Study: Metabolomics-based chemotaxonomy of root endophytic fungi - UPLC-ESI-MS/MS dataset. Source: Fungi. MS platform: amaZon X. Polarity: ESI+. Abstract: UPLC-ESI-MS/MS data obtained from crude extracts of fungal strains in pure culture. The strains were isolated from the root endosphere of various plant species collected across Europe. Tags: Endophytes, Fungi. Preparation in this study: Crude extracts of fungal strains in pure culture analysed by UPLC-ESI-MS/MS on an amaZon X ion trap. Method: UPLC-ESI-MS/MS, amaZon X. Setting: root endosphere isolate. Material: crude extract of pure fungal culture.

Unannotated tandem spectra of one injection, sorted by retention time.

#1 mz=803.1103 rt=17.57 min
409.2988 26, 438.2932 33, 447.2979 23, 467.3391 23, 496.3132 32, 525.2795 25, 554.2756 25, 583.2401 32, 603.8265 24, 613.3934 29, 670.4519 36, 779.9921 28, 795.4379 73, 796.2665 40, 797.2577 53, 799.1363 50, 799.5585 100, 800.9907 32

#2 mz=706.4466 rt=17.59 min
331.0676 68, 381.2619 66, 424.7095 88, 487.2942 65, 514.6157 70, 564.2878 83, 640.0584 73, 661.1868 66, 671.2108 67, 683.6224 82, 688.9615 67, 691.7469 73, 692.0163 100, 692.2907 95, 694.3183 72, 696.0924 92, 699.9089 96, 700.6385 66

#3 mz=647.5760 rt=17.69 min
234.9990 7, 273.0598 5, 291.1108 9, 329.1423 14, 330.1169 4, 347.1657 12, 348.1710 4, 385.1917 28, 386.1640 7, 423.2349 5, 441.2813 100, 442.2484 34, 443.2330 4, 479.1858 4, 535.2967 4, 536.2864 4, 591.3345 50, 592.3867 18

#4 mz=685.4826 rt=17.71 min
296.0653 15, 355.0259 29, 429.0300 100, 429.9948 22, 431.0684 26, 473.2270 10, 621.2577 12, 648.5853 20, 666.5728 82, 666.7942 13, 667.6389 33, 670.7444 16, 672.6984 28, 673.1035 25, 673.6059 22, 673.9681 27, 674.8374 33, 683.3710 12

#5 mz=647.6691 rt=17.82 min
235.0188 7, 236.0837 4, 273.0974 3, 291.0934 11, 329.1231 12, 347.1342 14, 385.1839 33, 386.2155 8, 403.2043 4, 423.1786 4, 441.2594 100, 442.2687 29, 443.2475 3, 479.2623 3, 535.2368 6, 591.3245 54, 592.3096 16, 630.5465 2

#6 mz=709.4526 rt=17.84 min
447.1017 4, 571.1659 2, 631.3511 3, 653.2397 22, 654.2595 7, 655.1942 9, 663.4241 6, 664.3902 4, 693.2871 100, 694.2572 48, 694.4478 5, 695.2370 50, 697.0780 3, 706.0573 3, 706.4280 5, 706.7219 9, 707.0904 5, 707.4539 4

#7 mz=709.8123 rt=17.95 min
440.7725 2, 447.0908 3, 487.1421 2, 521.1429 4, 631.3934 3, 653.2232 21, 654.1805 8, 655.1066 6, 655.3535 2, 663.4553 7, 664.3329 3, 691.2187 2, 693.2880 100, 694.2383 44, 695.2289 50, 696.2585 3, 707.3881 3, 707.5892 2

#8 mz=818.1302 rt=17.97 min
371.3945 39, 429.0404 51, 473.9629 41, 477.3632 43, 547.2594 49, 549.2009 39, 649.3754 40, 716.7150 41, 737.3408 56, 769.6274 39, 771.3291 44, 789.5846 56, 796.7628 40, 797.4609 100, 798.5313 40, 812.3981 44, 815.6840 55, 816.5294 43

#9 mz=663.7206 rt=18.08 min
422.2387 2, 495.2659 15, 496.2036 5, 551.2744 64, 551.7591 4, 552.2191 21, 552.3578 3, 553.2090 4, 607.3010 100, 607.7098 4, 608.2598 45, 609.2720 6, 644.1100 2, 644.5323 2, 645.3069 3, 647.2748 5, 647.4520 3, 648.2415 3

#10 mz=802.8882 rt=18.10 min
438.3256 44, 445.7454 38, 467.3264 100, 505.1524 37, 524.3662 45, 545.3293 46, 672.1597 46, 679.2734 43, 702.5080 68, 738.3536 45, 755.3236 51, 778.0949 41, 778.3158 49, 782.8694 50, 783.1926 36, 783.7949 40, 791.5478 48, 795.3813 68

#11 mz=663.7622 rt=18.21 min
495.2608 15, 496.2473 4, 551.2737 54, 552.2894 29, 553.2253 4, 583.9612 1, 604.5851 3, 606.9285 3, 607.3148 100, 608.3138 35, 609.3034 3, 616.2313 2, 624.2968 2, 643.9848 2, 645.7289 2, 647.2053 6, 647.4169 6, 648.3409 7

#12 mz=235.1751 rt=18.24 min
163.1209 35, 165.1096 25, 174.0775 15, 189.0152 65, 189.9673 34, 190.9624 87, 191.1443 48, 193.0058 55, 193.1164 11, 207.0689 100, 208.0316 20, 216.0131 29, 217.0503 56, 217.9222 62, 218.9505 14, 220.0282 43, 221.0350 11, 231.1779 12

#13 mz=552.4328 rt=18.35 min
359.8841 14, 361.8702 100, 362.8937 13, 471.6607 12, 474.8811 7, 489.4963 9, 490.8021 8, 491.4078 13, 491.7213 17, 492.1577 10, 492.4424 17, 492.5992 6, 493.8051 6, 493.9938 6, 523.1759 10, 523.5365 10, 523.7897 11, 550.7003 6

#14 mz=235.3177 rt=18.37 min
131.0587 13, 136.0732 17, 145.0006 13, 163.1472 14, 165.0155 19, 175.1036 11, 176.1553 9, 189.0687 45, 189.9664 31, 191.0612 72, 193.0422 20, 207.0642 100, 208.0325 12, 213.9162 9, 217.0248 92, 218.0008 53, 218.8681 16, 220.0873 40

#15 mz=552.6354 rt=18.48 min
359.9103 13, 361.8974 100, 362.9098 12, 455.2072 10, 471.6593 12, 473.1824 10, 475.1666 10, 489.3183 12, 490.8232 12, 491.3404 14, 491.6694 17, 491.9666 17, 492.6800 18, 495.8078 9, 496.1194 12, 522.8457 10, 523.4996 20, 523.8094 10

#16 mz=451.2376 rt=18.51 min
305.9799 28, 321.8481 12, 351.8877 20, 361.0331 100, 362.0715 26, 370.1042 11, 370.4051 15, 370.7690 18, 371.2751 27, 371.8512 20, 372.2063 16, 374.0772 29, 389.0352 13, 405.0338 44, 406.0379 20, 407.0574 20, 407.9884 12, 429.2260 11

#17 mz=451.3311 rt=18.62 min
279.9968 16, 305.9194 26, 307.9659 15, 323.9361 13, 327.1794 17, 361.0319 100, 362.0078 22, 369.9571 11, 370.7536 20, 371.0811 27, 371.7662 15, 372.0029 17, 374.0203 17, 388.0929 12, 404.0381 18, 405.0382 51, 406.0627 29, 441.3186 12

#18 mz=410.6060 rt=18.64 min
162.0848 29, 190.0729 66, 191.0586 9, 283.1957 100, 284.1815 19, 288.9172 19, 289.1380 19, 290.0073 6, 381.0986 7, 382.9498 67, 383.3801 19, 383.8171 30, 384.2741 15, 384.7785 13, 385.0744 7, 386.9713 5, 387.8466 8, 388.7148 5

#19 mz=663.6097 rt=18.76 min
495.2734 14, 496.1702 4, 551.2880 55, 552.2911 25, 553.3601 4, 563.6694 2, 607.2979 100, 608.2917 27, 608.9670 2, 609.3749 2, 617.5861 2, 637.0229 3, 638.5492 2, 640.2444 3, 640.6938 3, 646.2609 9, 647.3799 15, 648.3176 5

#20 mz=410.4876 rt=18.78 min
162.0969 30, 163.0637 7, 190.0730 54, 191.1245 8, 283.1729 100, 284.1473 20, 289.0397 20, 382.9412 52, 383.9088 21, 384.3289 14, 384.9762 6, 386.1167 7, 386.6884 6, 386.9855 13, 387.3275 8, 387.7614 14, 388.1089 12, 388.6703 10

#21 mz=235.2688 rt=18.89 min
135.9571 7, 138.9651 6, 159.0620 15, 163.1150 18, 165.0194 22, 176.1650 16, 189.0551 53, 189.9176 34, 191.0848 94, 191.9874 19, 193.0046 53, 193.9721 7, 207.0576 100, 207.9908 27, 217.0092 58, 218.0330 12, 218.9616 13, 220.0428 57

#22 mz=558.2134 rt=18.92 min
457.1354 5, 469.0322 6, 470.0480 100, 471.0424 31, 472.0459 11, 482.0335 10, 483.0462 5, 484.9002 5, 494.9412 21, 496.0927 18, 497.0659 9, 512.0686 6, 514.0840 40, 515.0667 21, 524.8820 4, 539.1143 4, 539.9898 26, 541.0753 5

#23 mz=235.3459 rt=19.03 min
157.9911 10, 159.0122 19, 165.0410 26, 173.0373 14, 175.9701 12, 189.0364 26, 189.9667 49, 191.0462 79, 192.0824 16, 193.0174 27, 203.9310 12, 207.1020 100, 208.1767 11, 209.1190 7, 216.9995 44, 217.9615 16, 220.0296 33, 220.9825 9

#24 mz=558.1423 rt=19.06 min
245.0528 15, 442.2095 18, 452.9593 14, 468.8345 14, 469.9848 100, 470.8921 46, 482.9593 26, 490.3658 22, 494.9564 57, 495.9728 30, 510.7103 13, 513.1475 20, 513.9976 59, 514.9918 25, 515.2223 16, 524.5534 25, 533.5535 18, 541.2684 24

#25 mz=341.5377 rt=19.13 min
109.1378 49, 123.1336 46, 151.0972 19, 177.2097 20, 192.9905 20, 223.9909 41, 233.1782 16, 247.2717 16, 249.3035 19, 255.2096 15, 267.2157 54, 285.2400 100, 286.1253 23, 299.8943 21, 321.8026 15, 322.1576 22, 329.9927 21, 332.2123 27

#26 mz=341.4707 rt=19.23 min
107.1155 27, 109.1177 66, 111.0981 87, 112.9284 31, 122.9971 44, 167.0836 20, 168.9906 18, 176.1777 17, 187.2095 27, 201.1782 20, 227.2052 40, 267.0670 21, 284.2741 17, 285.2575 100, 293.7740 42, 302.3055 17, 302.9315 18, 326.9913 30

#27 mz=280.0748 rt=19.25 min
108.0454 2, 120.0884 4, 123.0604 3, 148.1316 4, 153.0713 14, 154.0970 3, 165.0592 2, 178.0501 2, 180.0171 100, 181.0028 13, 182.0882 11, 201.0038 4, 249.0406 4, 252.0585 6, 260.1452 2, 262.0784 3, 263.0052 2, 263.2836 4

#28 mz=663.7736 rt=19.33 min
495.1908 11, 495.3742 2, 496.2675 5, 497.2164 5, 551.2776 62, 552.2401 25, 553.2153 5, 607.2914 100, 607.6392 6, 608.2529 45, 609.2698 6, 609.5126 1, 616.5944 1, 617.6157 1, 647.2744 4, 648.5857 1, 652.2097 1

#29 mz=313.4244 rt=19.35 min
103.1420 9, 111.0807 23, 114.1151 9, 123.1453 19, 132.0524 12, 137.1312 43, 149.0216 19, 150.9914 33, 164.9828 54, 203.0536 15, 239.1095 49, 257.3075 100, 278.0231 28, 285.0843 14, 289.9710 13, 293.8561 25, 296.8284 17, 299.1467 13
